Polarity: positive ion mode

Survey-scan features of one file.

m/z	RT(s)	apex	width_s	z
676.810	937	7.6e4	10	-
738.810	937	7.4e4	13	-
256.059	937	7.0e4	15	-
221.126	937	6.2e4	25	-
614.810	937	5.8e4	12	-
764.737	937	4.8e4	15	-
105.046	937	4.5e4	17	-
128.082	937	4.4e4	262	-
842.801	937	4.2e4	13	-
968.774	937	4.2e4	19	-
226.936	937	4.1e4	23	-
136.950	937	4.0e4	21	-
185.115	937	3.6e4	11	-
318.191	937	3.5e4	19	-
84.058	937	3.4e4	23	-
758.818	937	3.4e4	17	-
268.893	937	2.9e4	23	-
132.065	937	2.8e4	19	-
720.773	937	2.8e4	21	-
139.050	937	2.7e4	76	-
82.027	937	2.6e4	15	-
216.159	937	2.5e4	37	-
131.081	937	2.2e4	177	-
140.082	937	2.2e4	72	-
160.133	937	2.0e4	37	-
244.190	937	2.0e4	184	-
214.180	937	1.8e4	88	-
123.055	939	6.2e5	41	-
194.115	939	8.6e4	23	-
884.792	939	7.1e4	19	-
202.921	939	5.4e4	21	-
142.948	939	4.2e4	27	-
128.993	939	3.8e4	15	-
183.974	939	3.5e4	23	-
203.955	939	3.5e4	29	-
111.081	939	3.2e4	27	-
221.074	939	2.6e4	34	-
128.968	939	2.5e4	14	-
127.112	939	2.1e4	78	-
163.123	939	2.0e4	17	-
